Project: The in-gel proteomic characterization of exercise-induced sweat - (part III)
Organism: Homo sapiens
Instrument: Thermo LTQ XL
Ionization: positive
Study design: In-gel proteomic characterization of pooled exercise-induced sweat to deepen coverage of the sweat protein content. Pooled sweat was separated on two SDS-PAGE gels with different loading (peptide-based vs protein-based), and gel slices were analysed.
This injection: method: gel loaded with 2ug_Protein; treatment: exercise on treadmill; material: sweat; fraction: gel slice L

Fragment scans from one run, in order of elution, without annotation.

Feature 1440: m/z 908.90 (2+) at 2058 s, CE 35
Ion m/z: 891.41 890.43 887.02 895.38 887.73 878.74 900.08 892.26 900.85 878.04 894.24 886.12 869.96 799.43 873.38 865.39 835.75 872.40 859.80 777.54 1184.73 876.99 1542.84 1040.52 1642.83 864.46 831.25 1614.89
Relative intensity: 100 91 65 59 56 48 44 38 38 35 31 24 22 21 21 18 15 14 13 12 11 11 11 10 10 10 10 10

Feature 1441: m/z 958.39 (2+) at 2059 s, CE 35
Ion m/z: 778.54 777.49 939.81 898.41 779.54 891.69 691.47 690.50 940.72 1119.57 447.33 890.96 1453.87 1118.48 1136.61 1467.77 780.60 692.58 1451.84 1004.60 1165.79 1000.58 892.63 1223.72 890.13 1452.82 1524.95 811.35
Relative intensity: 100 76 76 60 50 46 45 38 37 36 34 34 33 31 29 27 25 25 24 23 21 21 21 21 20 20 19 19

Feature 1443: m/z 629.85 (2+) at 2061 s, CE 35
Ion m/z: 571.34 562.37 557.46 1010.64 767.57 1028.62 553.37 785.56 612.15 1123.65 357.15 688.42 505.77 654.35 587.41 548.64 759.62 474.31 1001.66 514.76 611.45 482.34 500.25 672.51 899.60 749.52 1141.68 470.30
Relative intensity: 100 93 77 67 57 55 54 52 47 38 37 34 32 29 25 25 25 22 21 19 19 19 18 17 15 15 14 14

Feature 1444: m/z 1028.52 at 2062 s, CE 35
Ion m/z: 1010.62 992.63 993.58 975.56 1011.59 974.58 814.50 1000.65 880.52 982.78 957.75 862.45 767.47 881.60 879.68 749.51 966.61 860.53 984.58 965.68 785.58 915.47 983.68 899.64 765.52
Relative intensity: 100 40 34 21 15 5 5 4 3 3 3 3 3 3 3 2 2 2 2 2 2 2 2 2 2

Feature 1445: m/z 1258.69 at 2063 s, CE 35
Ion m/z: 1240.79 1141.70 1123.67 1240.18 1028.67 1241.81 1105.65 1010.67 767.54 749.55 1222.75 1106.69 993.71 785.59 1223.81 992.80 1088.75 899.57 553.28 975.60 1124.75 1113.62 636.40 864.62 881.69 654.32 1095.65 1129.70
Relative intensity: 100 46 28 23 19 14 13 12 10 10 10 10 9 8 8 7 7 7 7 6 5 4 4 4 4 3 3 3

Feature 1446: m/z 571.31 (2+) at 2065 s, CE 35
Ion m/z: 553.47 562.34 329.23 552.67 535.41 557.33 505.90 914.57 995.60 514.92 422.23 1013.68 548.50 258.24 353.35 614.39 335.23 543.36 357.18 1010.52 470.28 492.92 442.34 915.63 311.28 510.33 482.42 1028.70
Relative intensity: 100 16 13 13 11 7 6 6 5 4 4 4 4 4 4 4 3 3 3 3 3 3 3 3 3 3 3 2

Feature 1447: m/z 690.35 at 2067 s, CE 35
Ion m/z: 672.51 655.45 673.49 447.33 654.52 671.67 646.49 276.27 628.43 390.28 637.41 498.33 629.43 611.42 499.29 633.53 481.38 645.72 680.50 471.35 454.30 429.26 638.45 516.31 453.37 668.00 616.73 373.39
Relative intensity: 100 92 78 59 26 25 18 16 16 11 11 11 10 8 7 7 6 6 5 5 5 5 4 4 4 4 4 4

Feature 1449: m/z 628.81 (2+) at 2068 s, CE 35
Ion m/z: 708.44 821.54 549.47 597.87 602.36 423.26 611.13 620.06 436.21 984.70 522.45 834.52 514.38 408.18 1110.71 531.28 603.34 610.39 1098.55 532.30 504.31 391.27 521.36 981.52 585.33 735.37 816.40 390.19
Relative intensity: 100 69 45 28 27 21 20 20 17 17 17 16 14 11 11 11 10 10 10 10 6 6 6 6 5 5 5 5

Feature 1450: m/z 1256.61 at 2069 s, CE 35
Ion m/z: 1238.67 522.34 816.42 708.43 637.33 799.46 817.44 834.53 1092.62 1110.53 963.74 700.36 717.34 946.64 964.61 981.64 781.49 984.69 1220.59 1221.70 1098.72 928.54 798.70 821.62 1093.60 672.35 1075.64 585.27
Relative intensity: 100 60 44 42 35 35 34 29 27 27 22 22 21 20 18 18 17 16 16 16 15 15 15 15 15 14 14 13

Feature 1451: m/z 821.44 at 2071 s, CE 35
Ion m/z: 522.38 423.37 803.33 637.43 675.33 558.26 647.30 802.50 546.29 630.48 562.25 657.44 258.14 576.25 371.08 501.38 276.23 528.25 300.19 473.39 786.50 804.28 390.33 387.34 518.41 447.32 429.28 376.24
Relative intensity: 100 71 39 34 27 20 17 16 14 14 13 12 12 12 12 11 11 10 10 9 9 9 8 8 8 8 8 7

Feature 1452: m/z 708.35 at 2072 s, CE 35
Ion m/z: 522.38 423.28 690.46 562.31 258.24 276.11 534.34 698.54 689.75 405.18 544.41 463.28 277.13 691.49 433.04 387.22 517.39 516.36 246.95 491.26 240.23 348.24 316.09 418.22 664.42 286.17 376.23 369.04
Relative intensity: 100 17 15 14 9 8 6 5 5 5 5 5 4 4 4 3 3 3 3 3 3 3 2 2 2 2 2 2

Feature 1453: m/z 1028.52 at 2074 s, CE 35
Ion m/z: 1010.63 750.42 1009.73 992.63 863.54 749.38 993.52 637.37 768.46 636.51 700.38 723.38 975.67 751.42 587.30 655.37 1011.66 767.45 732.36 619.44 881.66 974.60 621.37 553.40 991.98 503.39 983.07 722.41
Relative intensity: 100 56 36 35 32 28 26 21 20 18 16 15 15 14 13 12 12 11 11 11 11 10 10 9 9 8 8 8

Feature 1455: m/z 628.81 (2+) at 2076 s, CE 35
Ion m/z: 610.40 821.68 708.52 611.34 468.20 549.31 619.17 598.11 549.96 569.95 513.43 1110.66 423.46 593.15 523.58 609.62 531.18 552.14 481.85 408.40 500.44 514.44 583.04 419.22 521.45 602.68 565.31 436.33
Relative intensity: 100 62 55 28 28 27 27 25 23 22 21 19 16 14 13 13 12 12 12 11 11 11 11 10 10 9 9 9

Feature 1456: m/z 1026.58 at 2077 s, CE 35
Ion m/z: 749.40 636.36 862.58 767.41 1008.73 586.22 722.41 699.60 618.28 654.47 552.26 1007.89 394.32 880.66 502.41 507.35 731.34 439.12 620.35 716.60 575.37 373.33 721.47 704.40 473.19 602.24 739.60 715.46
Relative intensity: 100 49 48 32 32 29 24 23 22 22 18 18 17 17 16 15 15 15 14 14 14 12 11 11 10 10 9 8

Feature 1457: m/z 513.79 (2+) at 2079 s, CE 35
Ion m/z: 504.86 716.56 311.09 283.13 495.17 496.23 615.57 505.63 412.21 698.52 468.35 502.45 467.04 454.29 494.41 497.19
Relative intensity: 100 50 14 14 13 12 5 5 4 4 3 3 2 2 2 2

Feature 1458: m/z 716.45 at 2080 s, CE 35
Ion m/z: 457.39 344.11 698.38 552.36 439.27 502.35 373.38 672.58 570.44 429.28 260.24 214.97 542.29 412.40 684.03 484.41 456.77 525.33 243.18 421.37 699.63 423.41 326.12 701.17 438.66 707.25 441.06 684.81
Relative intensity: 100 96 72 62 60 57 49 38 32 30 25 25 24 23 23 21 20 20 17 14 13 12 12 11 11 11 11 11

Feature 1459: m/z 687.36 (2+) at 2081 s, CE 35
Ion m/z: 1012.71 669.59 802.62 668.84 667.35 586.89 362.18 560.52 506.85 677.96 914.74 671.48 678.63 347.24 615.57 344.27 622.53 1027.54 572.37 649.35 234.19 650.72 1140.98 665.04 655.57 670.55 672.51 664.39
Relative intensity: 100 20 17 13 11 11 10 9 8 7 7 6 6 6 6 5 5 5 5 5 5 4 4 4 4 4 4 4

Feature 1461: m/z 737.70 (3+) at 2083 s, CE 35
Ion m/z: 711.14 726.46 896.75 905.04 997.85 663.42 1033.09 1024.84 403.29 791.55 1033.80 560.87 878.59 775.18 766.36 1091.61 516.48 989.05 848.47 991.54 1120.71 905.74 839.85 546.67 961.99 962.63 589.58 611.01
Relative intensity: 100 69 68 66 60 59 59 56 54 52 50 46 44 40 35 34 33 31 30 30 29 28 28 28 27 25 23 22

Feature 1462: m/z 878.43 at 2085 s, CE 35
Ion m/z: 861.53 860.52 850.48 765.45 859.71 833.47 779.49 843.56 761.35 650.46 842.55 763.61 551.33 741.51 664.55 774.42 747.58 841.83 666.42 792.40 692.67 651.40 749.57 832.48 480.20 663.64 748.52 579.44
Relative intensity: 100 89 54 52 31 17 15 14 11 10 9 9 9 8 8 7 7 7 7 7 6 6 5 5 5 5 5 5

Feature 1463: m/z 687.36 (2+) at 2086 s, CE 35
Ion m/z: 1012.66 669.41 362.18 802.55 586.92 506.89 667.35 560.38 668.54 665.20 1140.66 671.36 234.14 655.68 914.62 572.33 796.48 347.23 554.20 344.22 1027.64 677.99 915.74 201.21 814.51 614.62 792.48 649.22
Relative intensity: 100 31 15 14 12 11 11 11 9 9 9 6 6 5 5 5 4 4 4 4 4 3 3 3 3 3 3 3

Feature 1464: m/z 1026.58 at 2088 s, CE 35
Ion m/z: 749.40 1008.69 636.23 1007.66 862.48 654.40 767.46 731.33 1003.99 586.37 609.44 618.23 1004.85 699.49 722.60 507.21 835.56 925.83 552.45 953.87 880.76 439.13 989.75 1009.60 993.40 879.93 704.18 981.71
Relative intensity: 100 96 73 69 57 36 34 31 29 27 26 25 24 22 21 20 20 19 19 19 18 17 16 16 15 14 14 14

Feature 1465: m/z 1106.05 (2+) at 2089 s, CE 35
Ion m/z: 1087.59 1091.71 1088.64 1333.80 1069.43 1548.99 1547.86 956.77 878.57 1089.57 991.74 1432.88 1220.78 1070.54 1092.83 779.41 1433.93 1334.92 1809.09 664.59 780.51 1774.98 551.44 1810.04 1696.03 663.87 647.38 1221.75
Relative intensity: 100 82 71 65 62 53 53 49 45 42 40 35 32 28 28 26 21 21 20 16 16 16 15 15 14 14 14 13

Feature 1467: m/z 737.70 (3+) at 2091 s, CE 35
Ion m/z: 905.39 711.13 1033.16 726.44 1033.76 403.38 766.71 1024.54 878.54 840.22 962.36 991.73 848.85 560.90 997.66 791.59 896.39 663.60 988.99 1091.61 1120.58 1025.25 646.61 774.87 920.59 897.12 516.35 589.44
Relative intensity: 100 83 76 75 70 57 53 41 40 40 38 37 36 35 34 34 34 33 32 30 28 27 26 23 21 21 20 20

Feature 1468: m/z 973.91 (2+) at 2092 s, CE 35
Ion m/z: 777.49 690.45 1152.51 955.99 890.79 1170.48 447.30 1239.59 1039.54 1482.63 1257.56 1500.69 633.43 956.73 1003.69 955.26 926.31 1134.54 907.21 1296.72 1314.57 942.01 1057.44 906.34 942.99 947.34 1221.63 759.39
Relative intensity: 100 54 43 32 28 24 22 17 17 16 16 15 14 13 11 11 8 6 6 6 6 6 6 6 5 5 5 5

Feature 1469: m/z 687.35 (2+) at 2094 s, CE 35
Ion m/z: 1012.68 669.50 668.72 802.61 507.03 362.15 587.01 667.38 665.01 572.66 914.63 234.13 670.51 347.28 344.11 554.38 678.51 1140.23 655.92 1027.66 677.71 649.26 560.23 814.56 915.64 1009.64 1140.93 219.16
Relative intensity: 100 20 14 14 12 11 8 7 7 5 5 5 5 5 4 4 4 4 3 3 3 3 3 3 3 3 3 3

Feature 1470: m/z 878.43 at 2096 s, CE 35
Ion m/z: 860.51 861.57 850.57 765.51 859.48 843.44 833.55 761.58 779.40 664.46 741.61 551.37 842.43 763.69 792.35 692.47 747.49 666.45 774.47 579.34 744.59 749.46 648.35 480.37 834.52 748.39 745.70 651.44
Relative intensity: 100 88 54 44 26 19 17 15 11 11 10 10 10 8 8 8 7 7 6 6 6 6 5 5 5 5 5 5

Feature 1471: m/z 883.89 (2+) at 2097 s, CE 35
Ion m/z: 749.43 866.26 1000.51 865.36 862.62 662.49 1330.59 419.34 975.74 777.52 1348.75 1018.54 1087.47 816.40 856.71 861.64 605.48 1105.45 810.20 982.58 731.47 1069.39 840.10 803.71 852.18 690.54 973.47 869.82
Relative intensity: 100 56 47 31 30 30 23 20 18 17 15 15 12 11 10 10 9 9 9 8 8 8 7 7 7 7 7 7

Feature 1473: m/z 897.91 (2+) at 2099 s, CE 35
Ion m/z: 777.49 1000.55 690.50 778.51 880.74 447.36 1018.56 880.05 1330.62 1001.52 1348.63 633.45 831.34 1087.55 1003.67 691.51 1105.48 887.38 1331.72 872.59 774.48 869.45 873.61 1144.56 982.49 759.44 1019.56 890.64
Relative intensity: 100 42 35 28 21 21 16 15 14 13 12 12 12 12 11 10 8 7 7 7 6 6 5 5 5 5 5 5

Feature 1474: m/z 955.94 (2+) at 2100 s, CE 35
Ion m/z: 777.52 690.54 890.65 1116.56 938.33 1450.83 1134.57 1163.71 447.39 1003.53 778.51 1464.66 1203.61 1221.66 1446.71 1292.76 1521.87 633.51 730.37 1451.85 1465.69 1117.58 1164.67 691.52 1135.66 1432.77 1393.80 888.81
Relative intensity: 100 52 36 36 35 34 31 30 27 25 24 20 18 17 17 16 15 12 12 12 11 11 11 10 10 10 9 9

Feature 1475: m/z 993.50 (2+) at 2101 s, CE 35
Ion m/z: 741.53 787.69 854.66 712.19 1114.40 742.61 975.89 1227.50 1015.38 1132.48 855.67 944.31 872.56 976.65 873.29 778.78 1245.58 1095.79 1115.47 953.83 1033.28 930.73 1024.84 1210.81 833.28 1573.85 926.79 962.35
Relative intensity: 100 47 40 37 21 20 16 15 13 12 11 10 9 8 7 7 7 6 6 6 6 5 5 5 5 5 5 4

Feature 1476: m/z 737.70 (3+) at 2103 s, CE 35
Ion m/z: 905.28 711.16 726.60 1024.78 997.79 896.47 1033.73 403.31 848.75 663.47 1033.07 791.62 766.42 878.60 962.29 775.03 720.26 1120.71 989.06 1091.64 516.41 991.64 546.56 719.34 560.83 667.68 646.42 1074.68
Relative intensity: 100 78 78 67 66 64 60 57 52 50 48 45 45 40 39 38 38 36 36 35 31 31 28 27 26 24 24 24

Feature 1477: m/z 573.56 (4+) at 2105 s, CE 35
Ion m/z: 527.27 555.39 708.91 675.23 556.22 527.89 554.66 564.32 545.25 653.65 537.23 657.24 557.13 506.56 561.94 367.04 550.25 401.15 476.41 778.43 522.73 746.68 459.10 553.11 546.37 529.20 713.94 538.14
Relative intensity: 100 88 83 80 52 44 31 24 22 20 17 17 16 15 15 14 14 14 14 14 14 13 12 12 12 12 12 11

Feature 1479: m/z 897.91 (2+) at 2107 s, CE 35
Ion m/z: 777.53 1000.40 690.54 879.99 447.34 1330.63 1018.40 831.10 1087.60 1003.75 633.56 1348.68 880.63 774.23 869.56 1105.54 872.60 1144.53 887.48 982.48 759.55 873.65 1069.52 1567.83 884.09 1162.46 990.57 875.15
Relative intensity: 100 40 36 20 19 15 15 15 12 11 10 10 9 8 7 7 7 5 5 4 4 4 4 3 3 3 3 3

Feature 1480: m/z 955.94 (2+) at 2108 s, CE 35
Ion m/z: 777.54 690.52 938.29 1116.49 888.65 890.57 1450.83 1134.54 1163.72 1003.69 1464.88 447.35 633.57 1521.93 1446.69 1292.82 1221.64 1203.62 1432.90 1278.50 937.50 1260.63 1393.79 1736.75 914.79 759.59 933.74 730.58
Relative intensity: 100 48 40 39 34 33 29 26 22 21 21 20 19 18 17 16 16 15 11 10 10 9 9 8 7 7 6 6

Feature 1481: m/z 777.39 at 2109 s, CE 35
Ion m/z: 759.55 760.49 633.50 447.31 742.50 715.44 758.88 741.52 586.41 733.51 731.43 276.26 716.41 585.32 390.44 732.48 708.42 690.56 590.40 698.34 747.58 591.22 603.35 373.33 630.44 724.50 568.29 388.21
Relative intensity: 100 76 36 30 18 17 16 15 15 15 14 10 10 9 8 8 7 7 7 7 7 7 6 5 5 5 5 4

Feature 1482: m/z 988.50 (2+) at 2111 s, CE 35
Ion m/z: 888.84 923.57 879.94 810.54 709.41 924.69 970.33 1035.54
Relative intensity: 100 7 5 5 4 3 2 2

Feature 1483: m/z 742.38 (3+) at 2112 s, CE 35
Ion m/z: 725.27 805.61 724.20 677.56 1033.23 710.99 878.52 704.17 530.40 417.29 731.13 766.39 775.23 991.61 1120.71 848.74 711.62 702.10 1024.87 904.99 674.44 997.66 896.59 1105.77 553.59 1088.85 666.34 706.44
Relative intensity: 100 83 81 77 67 60 59 54 53 52 45 45 43 39 38 38 37 36 35 34 30 29 29 27 25 25 24 24

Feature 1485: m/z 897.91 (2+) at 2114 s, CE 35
Ion m/z: 777.52 1000.49 690.52 778.60 447.38 880.68 1018.45 1330.66 879.98 633.48 1001.51 1003.72 1087.53 774.28 831.00 1348.63 691.52 1105.63 887.48 872.61 1331.75 982.50 871.66 1144.53 1349.66 831.73 873.56 1019.52
Relative intensity: 100 40 38 26 22 21 16 14 13 13 12 11 10 10 10 9 8 8 7 6 6 6 6 6 5 5 5 5

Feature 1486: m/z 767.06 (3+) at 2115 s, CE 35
Ion m/z: 1077.37 749.36 1068.42 755.61 977.57 653.07 1020.76 1069.27 748.34 596.46 605.49 978.69 661.93 746.78 1060.27 731.19 1059.42 834.18 1090.76 750.40 1011.88 597.28 964.15 735.81 955.48 702.30 633.54 644.85
Relative intensity: 100 35 32 31 21 15 12 11 10 9 8 8 7 7 7 6 6 5 5 5 5 5 5 5 5 5 4 4

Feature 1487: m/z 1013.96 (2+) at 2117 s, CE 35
Ion m/z: 948.18 939.24 1894.95 1476.68 749.58 996.35 1146.39 761.45 995.54 1464.72 419.31 1906.94 1147.44 1134.60 662.47
Relative intensity: 100 18 9 6 5 5 4 4 4 3 3 3 2 2 2

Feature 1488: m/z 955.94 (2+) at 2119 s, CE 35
Ion m/z: 888.66 777.57 690.48 1116.55 890.48 1134.44 938.05 1451.00 1163.78 1464.83 938.72 1003.65 1521.82 1221.71 447.25 1446.63 1292.84 1203.60 937.40 633.54 1432.87 730.51 1021.55 1278.56 1332.87 1332.08 1393.81 759.58
Relative intensity: 100 47 21 17 17 17 17 15 15 14 13 13 11 11 10 9 8 8 7 7 6 5 5 4 4 4 4 4

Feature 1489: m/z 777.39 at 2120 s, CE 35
Ion m/z: 759.56 760.50 633.38 447.36 742.46 741.43 758.92 586.42 715.49 731.46 733.58 716.53 276.20 690.56 747.50 585.30 590.53 708.55 767.83 390.36 732.60 698.53 568.42 567.38 724.52 642.42 630.51 603.40
Relative intensity: 100 85 44 33 22 19 16 15 15 15 12 12 11 11 11 10 9 9 9 9 8 8 7 7 6 6 6 6

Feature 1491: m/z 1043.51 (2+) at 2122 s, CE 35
Ion m/z: 1193.62 893.47 875.54 1026.26 1175.66 1176.69 876.57 1025.53 1680.86 1094.56 1007.59 1194.70 992.63 974.61 1158.66 1061.58 894.59 997.97 1662.82 990.28 928.56 1880.86 975.77 932.02 1076.67 989.14 1017.46 1079.76
Relative intensity: 100 86 42 34 31 22 14 14 11 8 7 7 7 6 6 5 5 4 4 4 4 3 3 3 3 3 3 3

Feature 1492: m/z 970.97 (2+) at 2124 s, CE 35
Ion m/z: 905.29 1120.70 878.52 896.44 840.22 848.47 1063.52 954.30 991.63 950.52 1548.84 849.13 897.19 1121.84 1420.87 879.61 891.00 821.46 779.46 664.55 1291.73 953.58 888.00 689.43 1064.50 839.54 831.32 774.95
Relative intensity: 100 53 53 52 36 35 31 29 24 20 19 18 16 16 15 14 14 14 13 13 12 10 10 9 9 9 9 8

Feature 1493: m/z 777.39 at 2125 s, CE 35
Ion m/z: 759.51 760.53 633.55 447.32 742.49 715.53 731.34 741.58 586.33 733.55 716.47 747.45 590.51 276.24 585.33 390.39 690.55 708.33 603.28 767.72 568.34 724.49 698.54 591.20 558.46 732.59 630.38 373.41
Relative intensity: 100 60 32 23 18 16 13 13 12 12 8 8 8 8 8 8 7 6 6 6 5 5 5 5 4 4 4 4

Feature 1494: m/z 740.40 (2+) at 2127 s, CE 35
Ion m/z: 721.65 593.37 722.70 1017.68 685.54 813.65 704.41 594.45 703.29 611.42 731.32 667.33 658.20 590.91 489.40 387.26 960.75 500.65 1180.74 649.62 720.14 612.40 730.28 565.45 723.65 576.41 1305.67 713.77
Relative intensity: 100 93 74 66 40 37 35 35 34 30 28 28 26 25 24 24 23 23 21 20 20 19 18 17 16 15 14 13

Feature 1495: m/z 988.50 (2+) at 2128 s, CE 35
Ion m/z: 888.55 923.51 970.64 810.60 709.43 969.75 880.24 1135.83 1829.87 1035.63 1493.96 879.45
Relative intensity: 100 11 7 6 5 4 4 3 3 3 2 2

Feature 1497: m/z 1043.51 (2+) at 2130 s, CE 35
Ion m/z: 1193.59 893.53 1026.15 875.61 1175.57 1176.63 1680.71 876.51 1007.58 1025.28 1194.73 1094.58 992.63 928.66 974.92 1061.55 1021.48 1881.08 989.08 1158.71 802.29 894.67 990.50 932.01 1008.80 1017.29 997.92 994.06
Relative intensity: 100 87 60 39 35 25 17 15 9 8 7 7 7 7 6 6 6 5 5 5 4 4 4 4 4 3 3 3

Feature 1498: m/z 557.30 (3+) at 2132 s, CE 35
Ion m/z: 729.49 730.20 665.71 539.13 540.12 786.19 213.06 548.39 591.90 701.25 666.66 185.20 524.61 443.16 521.17
Relative intensity: 100 82 23 11 8 7 5 5 4 4 3 3 3 2 2

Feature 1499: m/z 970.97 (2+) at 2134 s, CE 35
Ion m/z: 896.68 1120.76 878.58 904.98 848.47 905.64 840.13 954.30 950.41 1063.58 953.48 991.65 821.36 891.12 1548.83 1121.79 895.99 879.66 779.56 1420.78 831.57 1291.72 1064.64 849.10 921.86 664.56 882.41 931.50
Relative intensity: 100 99 93 85 60 57 53 52 47 45 41 40 31 30 28 27 26 24 22 22 20 20 19 19 17 17 17 16

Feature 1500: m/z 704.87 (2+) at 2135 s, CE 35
Ion m/z: 687.14 686.24 1045.62 781.51 944.64 668.36 695.21 695.95 1158.75 570.96 682.31 669.28 683.09 688.47 684.02 447.34 941.20 559.82 689.37 619.53 645.13 661.10 603.83 723.31 949.65 690.27 613.75 610.26
Relative intensity: 100 81 67 62 54 43 33 28 27 20 19 15 15 14 14 14 13 12 12 12 12 12 11 11 11 11 10 10
